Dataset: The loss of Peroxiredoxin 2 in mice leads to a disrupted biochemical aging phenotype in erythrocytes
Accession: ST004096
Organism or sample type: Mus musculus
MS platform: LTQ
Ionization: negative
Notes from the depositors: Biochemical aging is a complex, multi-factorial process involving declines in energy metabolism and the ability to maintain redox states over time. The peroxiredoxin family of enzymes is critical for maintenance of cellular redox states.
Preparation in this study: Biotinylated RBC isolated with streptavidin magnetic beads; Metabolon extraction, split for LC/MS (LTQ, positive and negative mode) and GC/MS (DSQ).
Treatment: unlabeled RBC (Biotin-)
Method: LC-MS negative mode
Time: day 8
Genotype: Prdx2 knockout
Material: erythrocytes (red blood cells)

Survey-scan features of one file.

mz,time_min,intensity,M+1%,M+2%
381.3,5.28,1.2e4,-,-
545.3,5.28,9.9e3,-,-
305.3,5.28,8.3e3,-,-
908.2,5.28,7.4e3,-,-
493.5,5.28,7.0e3,-,-
746.4,5.28,6.9e3,43,-
286.1,5.28,6.3e3,-,-
660.2,5.28,6.3e3,42,-
486.4,5.28,5.9e3,-,-
468.5,5.28,5.6e3,-,-
466.2,5.28,4.9e3,-,-
231.2,5.28,4.7e3,-,-
287.3,5.28,4.4e3,-,-
556.3,5.28,4.3e3,-,-
336.3,5.28,3.4e3,-,-
914.3,5.28,2.8e3,-,-
891.0,5.28,2.7e3,-,-
781.4,5.28,2.7e3,-,-
438.1,5.28,2.6e3,-,-
763.3,5.29,1.3e4,60,-
449.4,5.29,1.2e4,13,-
371.0,5.29,1.1e4,-,-
700.5,5.29,1.0e4,-,-
516.3,5.29,8.7e3,-,-
663.4,5.29,8.3e3,-,-
400.4,5.29,8.2e3,-,-
120.3,5.29,8.1e3,-,-
366.1,5.29,8.0e3,-,-
716.2,5.29,8.0e3,-,-
584.6,5.29,7.5e3,-,-
796.4,5.29,7.1e3,-,-
410.3,5.29,7.0e3,-,-
342.3,5.29,6.9e3,-,-
775.3,5.29,6.1e3,-,-
291.3,5.29,6.0e3,-,-
401.3,5.29,5.7e3,-,-
528.2,5.29,5.2e3,-,-
782.6,5.29,5.0e3,-,-
290.1,5.29,4.9e3,-,-
522.4,5.29,4.3e3,-,-
789.3,5.29,4.0e3,-,-
797.9,5.29,3.7e3,-,-
178.1,5.29,3.7e3,-,-
209.4,5.29,3.2e3,-,-
903.6,5.29,2.9e3,-,-
583.2,5.29,1.8e3,-,-
267.1,5.30,1.3e4,-,-
374.6,5.30,1.3e4,-,-
862.1,5.30,1.3e4,-,-
833.1,5.30,1.2e4,-,-
821.3,5.30,1.2e4,-,-
453.2,5.30,1.2e4,-,-
388.7,5.30,1.1e4,-,-
406.1,5.30,1.1e4,-,-
808.4,5.30,9.8e3,-,-
232.4,5.30,9.7e3,-,-
431.5,5.30,7.8e3,-,-
519.5,5.30,7.5e3,-,-
501.3,5.30,7.1e3,-,-
802.5,5.30,6.9e3,-,-
136.3,5.30,6.8e3,-,-
379.2,5.30,6.1e3,-,-
160.2,5.30,6.0e3,-,-
751.5,5.30,5.7e3,-,-
829.4,5.30,5.3e3,-,-
611.0,5.30,5.2e3,-,-
798.4,5.30,5.2e3,-,-
608.2,5.30,5.0e3,-,-
534.6,5.30,4.6e3,-,-
463.1,5.30,4.5e3,-,-
661.8,5.30,4.3e3,-,-
176.1,5.30,4.2e3,-,-
877.5,5.30,3.7e3,-,-
640.3,5.30,3.7e3,-,-
620.5,5.30,2.4e3,-,-
646.7,5.30,2.1e3,-,-
461.4,5.31,1.1e4,-,-
361.1,5.31,8.4e3,-,-
285.3,5.31,8.0e3,-,-
387.1,5.31,5.1e3,-,-
590.7,5.31,4.9e3,-,-
518.6,5.31,4.5e3,-,-
459.5,5.31,4.4e3,-,-
801.4,5.31,3.4e3,-,-
690.6,5.31,2.0e3,-,-
896.2,5.31,7.6e3,-,-
514.7,5.31,4.6e3,-,-
492.8,5.31,4.0e3,-,-
233.2,5.32,1.2e4,18,-
502.1,5.32,1.1e4,-,-
383.1,5.32,1.0e4,-,-
309.3,5.32,9.6e3,-,-
371.2,5.32,4.8e3,-,-
492.2,5.32,3.4e3,-,-
230.2,5.32,2.9e3,-,-
662.6,5.32,2.9e3,-,-
444.6,5.33,9.5e3,-,-
886.9,5.33,8.4e3,-,-
275.2,5.33,8.4e3,-,-
837.2,5.33,7.9e3,-,-
